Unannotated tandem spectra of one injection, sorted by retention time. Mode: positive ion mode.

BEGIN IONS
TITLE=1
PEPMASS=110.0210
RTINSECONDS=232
77.998 16
82.060 16
87.004 100
89.013 19
96.012 42
98.022 15
99.012 12
99.948 17
110.019 11
END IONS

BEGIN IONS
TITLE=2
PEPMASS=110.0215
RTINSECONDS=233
77.998 9
81.069 7
87.004 100
88.002 12
90.896 6
90.949 11
95.013 10
98.019 18
99.014 73
101.021 16
END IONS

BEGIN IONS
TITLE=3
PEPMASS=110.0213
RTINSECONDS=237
77.999 32
82.995 20
86.007 35
86.984 25
87.004 73
95.013 19
96.010 93
99.014 100
104.041 10
END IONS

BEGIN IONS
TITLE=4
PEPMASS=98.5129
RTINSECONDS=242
87.005 100
88.952 55
94.888 58
96.010 68
END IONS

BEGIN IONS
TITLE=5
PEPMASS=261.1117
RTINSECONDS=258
85.029 100
98.976 61
116.987 41
134.995 22
144.957 14
176.024 30
177.007 45
181.990 13
185.093 17
195.019 74
201.051 14
218.035 13
218.949 14
219.018 15
230.027 14
234.048 15
237.006 27
241.952 22
245.963 31
247.940 16
251.064 13
261.113 100
END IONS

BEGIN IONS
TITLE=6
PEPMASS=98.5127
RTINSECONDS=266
87.005 100
90.947 15
96.011 36
END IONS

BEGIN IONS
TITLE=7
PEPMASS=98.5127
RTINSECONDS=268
78.000 31
87.006 100
96.006 63
END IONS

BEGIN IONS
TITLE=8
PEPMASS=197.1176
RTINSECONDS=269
90.948 9
98.976 7
114.949 8
121.064 10
130.998 8
132.939 5
132.958 18
133.104 6
133.957 5
135.118 9
149.015 10
150.960 5
155.975 100
156.980 7
169.056 6
173.985 55
174.991 11
179.105 31
189.986 6
197.120 82
END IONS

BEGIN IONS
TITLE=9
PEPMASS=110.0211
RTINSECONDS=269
77.999 23
86.008 22
87.005 94
90.947 18
96.011 100
98.005 15
107.009 15
END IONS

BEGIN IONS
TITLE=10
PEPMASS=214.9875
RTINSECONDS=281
129.978 9
131.934 9
132.960 36
137.018 10
142.955 8
149.939 10
150.968 9
151.937 12
155.970 18
169.016 12
173.963 16
174.007 10
174.979 16
182.143 25
186.988 9
189.049 13
190.988 7
191.972 100
193.001 13
209.981 12
210.045 16
END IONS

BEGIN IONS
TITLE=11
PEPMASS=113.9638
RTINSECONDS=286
89.999 14
90.949 21
99.007 23
108.958 5
113.963 100
END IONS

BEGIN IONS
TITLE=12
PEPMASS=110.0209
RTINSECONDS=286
76.994 18
78.001 25
87.004 100
95.013 23
96.012 47
98.939 14
100.010 17
110.023 19
END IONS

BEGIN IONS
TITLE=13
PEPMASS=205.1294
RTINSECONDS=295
98.979 4
121.963 4
148.059 4
157.020 9
158.069 4
160.958 3
162.972 4
163.969 5
164.125 4
165.001 4
166.823 4
179.125 5
180.006 6
180.980 4
181.015 7
181.966 6
181.993 4
183.028 12
187.113 14
188.116 5
198.985 4
205.133 100
END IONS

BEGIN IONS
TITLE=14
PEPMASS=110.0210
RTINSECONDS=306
87.003 100
96.011 75
97.011 29
98.018 23
99.015 64
101.014 52
103.049 22
104.036 38
END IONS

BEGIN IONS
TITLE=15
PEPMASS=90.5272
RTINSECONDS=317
77.999 16
79.020 37
79.063 4
87.005 100
88.024 31
END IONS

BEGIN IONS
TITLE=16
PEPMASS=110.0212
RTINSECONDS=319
79.019 20
87.005 100
96.009 15
99.014 47
107.028 17
END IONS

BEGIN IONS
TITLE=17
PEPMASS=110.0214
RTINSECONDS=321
77.996 17
79.000 30
86.006 18
87.006 40
90.948 16
96.010 100
97.990 16
99.014 51
99.945 12
END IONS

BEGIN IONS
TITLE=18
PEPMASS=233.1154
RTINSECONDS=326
97.996 10
145.105 4
152.931 5
161.065 4
167.995 7
173.118 5
177.013 7
183.006 11
190.967 4
198.058 6
200.048 5
209.981 6
233.118 100
END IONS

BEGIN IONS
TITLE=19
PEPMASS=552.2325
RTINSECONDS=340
98.987 11
115.958 10
150.967 9
290.126 10
306.904 11
353.959 10
382.977 11
392.943 11
396.118 11
444.246 14
468.005 10
482.033 10
490.471 14
493.039 10
512.973 11
520.006 19
526.507 18
527.494 16
531.005 10
531.099 13
534.220 16
552.232 100
END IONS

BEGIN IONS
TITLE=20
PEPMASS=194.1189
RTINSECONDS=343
90.946 10
98.977 10
99.989 14
101.953 17
112.992 13
119.037 10
130.016 14
133.064 15
133.085 9
135.006 12
135.045 36
136.007 9
142.956 13
146.018 6
149.017 10
153.945 10
157.005 23
169.962 9
176.062 10
177.033 9
177.103 8
194.121 100
END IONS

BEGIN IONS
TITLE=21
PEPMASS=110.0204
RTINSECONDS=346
77.999 17
86.007 17
87.006 100
88.007 17
90.104 21
96.011 64
110.017 14
END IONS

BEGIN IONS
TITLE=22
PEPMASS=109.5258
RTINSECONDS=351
78.001 84
87.005 100
96.008 94
97.009 34
98.012 39
END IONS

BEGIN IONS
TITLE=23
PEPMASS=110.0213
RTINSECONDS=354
82.999 22
86.005 19
87.005 100
90.010 22
96.010 72
98.016 42
99.009 17
107.018 60
END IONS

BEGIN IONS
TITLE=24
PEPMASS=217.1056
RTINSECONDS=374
95.020 10
116.987 12
132.976 12
152.974 9
154.028 7
158.007 19
159.008 20
174.068 9
174.959 5
176.021 8
181.027 8
184.051 12
189.003 14
193.010 8
194.001 7
205.015 8
217.103 100
END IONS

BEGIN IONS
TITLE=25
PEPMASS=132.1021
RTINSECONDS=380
84.046 7
86.098 59
97.007 9
97.992 10
100.946 9
113.964 16
116.036 9
119.021 18
126.932 13
132.104 100
END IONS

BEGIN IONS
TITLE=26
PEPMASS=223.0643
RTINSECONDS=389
83.087 11
109.103 12
135.119 11
140.001 12
149.027 13
149.046 14
150.137 11
158.980 14
166.088 14
176.024 15
176.981 17
181.019 24
190.046 13
191.001 43
192.005 21
193.992 19
199.053 16
201.044 27
205.195 19
207.036 41
211.984 12
223.064 100
END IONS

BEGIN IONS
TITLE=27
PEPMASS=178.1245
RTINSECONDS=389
95.087 8
98.980 10
116.983 11
119.051 29
132.093 9
135.078 21
135.923 10
137.020 11
143.000 11
147.064 14
149.014 12
156.050 21
158.993 12
159.019 9
167.029 12
171.915 7
178.125 100
END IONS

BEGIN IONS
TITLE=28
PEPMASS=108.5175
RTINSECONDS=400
78.001 100
96.011 74
99.933 89
100.027 61
END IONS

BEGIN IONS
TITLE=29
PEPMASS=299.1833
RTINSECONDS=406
95.087 13
129.838 8
135.006 8
147.982 7
165.128 8
180.998 7
194.980 12
206.029 9
220.048 10
228.956 7
250.955 8
251.134 9
256.010 9
261.042 7
275.038 7
275.130 13
278.012 9
278.988 9
283.175 7
285.985 11
295.041 11
299.184 100
END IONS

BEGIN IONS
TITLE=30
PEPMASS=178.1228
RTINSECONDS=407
91.056 6
101.002 13
102.971 6
116.989 13
118.912 8
119.050 41
134.998 10
138.085 7
149.011 10
178.126 100
END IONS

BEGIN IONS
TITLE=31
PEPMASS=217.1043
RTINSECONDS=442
97.989 9
110.031 7
115.998 8
133.929 5
135.927 7
146.995 12
152.981 5
156.095 6
159.015 5
159.944 7
165.012 10
170.990 5
174.958 6
184.920 9
193.004 5
207.078 9
212.998 6
217.105 100
END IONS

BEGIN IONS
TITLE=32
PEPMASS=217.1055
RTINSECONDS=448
94.069 9
123.111 4
133.969 7
134.887 9
176.025 6
176.927 5
176.973 6
177.014 12
192.994 10
194.033 9
194.075 7
195.025 5
195.772 14
205.030 12
212.875 5
214.020 6
217.106 100
END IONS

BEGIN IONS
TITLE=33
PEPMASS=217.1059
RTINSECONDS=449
109.063 8
133.927 12
133.960 5
140.010 7
142.877 5
149.015 6
151.945 4
153.941 18
173.983 7
174.102 5
174.941 5
177.010 8
178.022 9
191.112 8
193.002 7
193.023 7
193.996 4
194.032 7
195.006 5
199.187 5
211.000 5
217.106 100
END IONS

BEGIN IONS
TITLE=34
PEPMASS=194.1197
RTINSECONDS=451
99.989 23
107.044 27
123.083 20
133.086 32
134.982 20
135.045 100
135.928 24
137.967 34
139.052 30
143.033 16
146.998 22
150.937 24
151.963 28
152.978 43
154.939 32
156.980 42
167.070 54
169.990 30
171.989 35
177.990 24
END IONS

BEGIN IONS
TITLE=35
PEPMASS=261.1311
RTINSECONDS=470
90.976 8
116.985 12
125.033 13
134.988 10
145.937 10
149.011 10
152.987 13
178.933 10
185.008 13
195.015 13
208.971 10
213.986 10
217.063 11
217.851 8
224.912 11
225.014 12
261.131 100
END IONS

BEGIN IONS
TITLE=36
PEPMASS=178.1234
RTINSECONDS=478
118.087 6
119.022 7
119.047 26
131.003 8
134.000 6
135.930 16
140.996 9
151.839 4
153.939 7
154.999 7
155.976 15
160.988 7
162.074 8
163.000 8
164.038 10
174.997 11
176.073 10
178.124 100
END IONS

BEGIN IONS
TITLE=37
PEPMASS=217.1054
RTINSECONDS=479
90.947 8
116.998 10
133.966 7
134.966 6
135.928 6
147.003 8
151.941 9
153.978 7
159.009 8
174.963 13
174.985 6
175.900 20
176.020 4
181.981 6
185.143 4
192.912 7
193.020 6
197.898 7
217.105 100
END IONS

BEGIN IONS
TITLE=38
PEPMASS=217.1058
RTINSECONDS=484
74.932 6
133.929 10
134.888 6
135.927 7
135.971 12
150.983 7
151.943 22
153.928 7
157.020 9
158.127 6
171.020 7
172.003 7
183.062 4
183.990 12
192.996 16
194.961 5
194.985 7
197.063 11
210.917 9
212.009 5
217.106 100
END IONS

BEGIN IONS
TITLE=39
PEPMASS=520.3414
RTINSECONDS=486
125.003 17
162.075 11
167.038 11
184.075 100
185.082 12
218.811 9
230.936 10
231.005 9
269.115 11
313.105 11
324.793 9
333.953 14
390.788 12
448.540 10
451.197 9
453.960 12
458.954 14
475.532 12
478.983 16
479.125 13
481.241 9
510.780 13
END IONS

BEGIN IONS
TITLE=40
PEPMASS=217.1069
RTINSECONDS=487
97.064 11
97.099 10
102.056 9
135.925 21
139.914 8
139.963 9
146.994 13
149.069 8
151.939 16
151.979 12
152.973 12
158.015 11
158.998 11
166.032 10
174.899 20
174.959 27
175.004 8
177.009 13
190.989 10
192.917 31
194.972 12
217.106 100
END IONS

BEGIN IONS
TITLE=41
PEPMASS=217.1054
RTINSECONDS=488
80.951 11
83.025 6
87.000 4
112.871 4
113.066 4
133.934 11
140.003 6
149.013 7
153.943 5
156.890 4
168.982 5
174.912 7
174.974 10
176.948 7
177.004 7
192.977 6
192.996 5
197.939 8
201.870 4
212.924 9
213.004 4
217.103 100
END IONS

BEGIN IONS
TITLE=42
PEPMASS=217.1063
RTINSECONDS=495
98.976 6
113.886 4
115.958 5
133.931 12
135.928 9
143.977 6
150.971 6
151.942 5
151.983 4
153.939 5
176.981 5
177.004 6
188.069 8
192.907 10
192.986 6
198.973 5
205.028 8
211.021 5
212.990 8
214.990 5
217.106 100
END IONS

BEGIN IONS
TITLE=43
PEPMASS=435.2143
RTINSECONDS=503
115.078 16
154.943 5
165.991 10
195.968 6
202.016 7
213.977 5
220.974 6
221.054 11
227.961 6
241.977 9
259.990 7
277.961 7
321.086 6
321.146 82
322.147 11
332.933 7
345.962 6
373.193 5
379.945 7
396.757 7
423.326 6
435.215 100
END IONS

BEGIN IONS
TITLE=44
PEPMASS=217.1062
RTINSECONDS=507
98.973 10
133.931 8
134.890 6
146.975 9
151.943 10
156.887 8
158.941 12
159.116 9
171.966 8
174.951 10
175.965 11
194.970 6
217.103 100
END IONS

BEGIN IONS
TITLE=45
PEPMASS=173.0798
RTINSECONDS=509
102.931 11
114.997 12
131.931 40
134.955 6
134.997 11
151.939 10
153.968 12
154.972 9
155.972 8
173.080 100
END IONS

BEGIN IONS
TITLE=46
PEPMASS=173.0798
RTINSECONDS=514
108.966 10
113.939 6
114.947 7
131.930 26
132.102 10
132.961 7
136.971 7
149.942 16
153.967 12
154.966 10
157.936 5
160.983 12
173.079 100
END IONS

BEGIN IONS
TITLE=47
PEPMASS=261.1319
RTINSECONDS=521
95.088 8
158.000 7
177.025 10
180.919 8
199.049 11
208.889 8
216.881 6
236.938 13
237.979 9
243.883 9
244.045 8
259.289 9
261.132 100
END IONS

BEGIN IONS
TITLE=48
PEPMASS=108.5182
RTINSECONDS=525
85.012 25
87.004 100
88.000 28
92.948 25
96.009 28
END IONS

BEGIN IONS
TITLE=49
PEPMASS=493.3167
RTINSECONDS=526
118.922 6
135.089 6
144.109 9
155.005 6
184.072 12
231.088 6
251.985 6
274.870 6
276.912 6
294.912 8
314.348 10
336.915 6
338.962 8
362.925 6
384.770 7
402.772 8
419.174 6
419.819 6
442.203 7
468.559 10
475.380 7
493.315 100
END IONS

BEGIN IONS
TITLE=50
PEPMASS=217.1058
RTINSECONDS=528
89.973 4
117.001 8
127.978 8
133.932 18
134.963 5
151.942 11
162.032 6
165.906 9
169.946 11
172.090 10
174.956 16
176.940 4
177.026 6
178.016 7
192.980 6
199.895 4
210.988 6
212.876 5
213.233 3
217.105 100
END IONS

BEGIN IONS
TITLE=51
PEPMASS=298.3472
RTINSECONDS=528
95.092 8
135.968 8
151.018 5
174.891 5
183.134 5
197.039 5
199.071 7
215.891 4
234.918 6
238.971 6
258.906 7
263.163 4
265.949 8
268.876 5
269.015 10
275.954 9
279.239 5
283.913 10
289.701 5
289.918 5
296.295 5
298.350 100
END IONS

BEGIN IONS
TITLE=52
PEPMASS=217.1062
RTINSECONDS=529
116.983 9
133.928 9
135.001 6
135.930 10
136.928 4
151.946 9
155.970 10
158.020 9
174.904 10
174.956 6
174.979 10
176.944 14
178.043 7
184.019 11
193.966 9
195.964 7
199.911 7
217.105 100
END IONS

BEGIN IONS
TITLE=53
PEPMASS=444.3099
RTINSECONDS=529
123.118 4
199.073 21
213.047 6
214.923 5
236.926 8
241.927 4
262.919 4
286.840 4
299.160 32
300.176 4
359.183 5
366.769 6
382.933 5
396.670 4
397.175 5
399.186 5
399.252 100
400.260 17
423.202 4
424.240 4
426.327 4
426.869 5
END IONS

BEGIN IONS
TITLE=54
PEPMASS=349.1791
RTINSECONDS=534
113.060 8
126.058 8
126.974 7
143.122 7
178.029 8
185.012 9
188.935 6
198.987 7
219.044 6
237.928 8
256.258 10
262.257 6
268.929 6
280.906 11
288.875 7
306.127 6
311.280 7
327.275 6
346.976 8
347.112 12
347.172 8
349.179 100
END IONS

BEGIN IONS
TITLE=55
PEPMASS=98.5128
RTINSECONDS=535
77.995 20
87.005 100
90.011 31
96.001 30
97.007 96
END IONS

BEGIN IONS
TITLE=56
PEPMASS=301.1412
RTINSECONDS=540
118.925 6
198.914 8
199.001 10
204.982 9
212.938 5
218.882 7
219.890 9
228.082 6
235.899 6
240.921 5
241.118 6
245.076 6
251.139 6
255.908 5
258.277 5
266.952 5
279.071 5
288.029 8
289.899 5
299.303 6
299.351 5
301.143 100
END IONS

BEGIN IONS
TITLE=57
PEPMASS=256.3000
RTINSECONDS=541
111.119 10
115.963 28
155.976 24
156.892 18
174.981 11
176.968 11
177.012 14
196.214 11
200.182 11
208.883 12
214.989 9
215.843 11
216.150 21
226.992 10
231.890 12
233.901 22
234.932 12
256.299 100
END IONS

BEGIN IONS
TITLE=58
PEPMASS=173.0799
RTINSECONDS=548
85.950 21
90.891 7
126.972 10
130.062 12
131.930 42
133.925 10
148.968 14
149.944 7
151.941 8
155.965 12
161.969 9
162.060 5
173.081 100
END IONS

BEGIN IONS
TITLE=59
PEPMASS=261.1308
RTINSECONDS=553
127.054 10
156.060 8
176.994 10
178.981 9
191.984 8
236.933 12
241.874 8
244.130 16
246.986 12
250.902 5
261.130 100
END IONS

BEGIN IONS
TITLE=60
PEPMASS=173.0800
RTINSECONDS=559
90.948 13
100.118 9
127.124 11
131.939 15
132.004 9
137.967 7
140.025 17
149.937 11
149.960 14
150.975 14
154.955 13
155.975 8
173.081 100
END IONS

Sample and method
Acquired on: maXis
Run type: pooled QC
Study: CalTech murine model autism study
Repository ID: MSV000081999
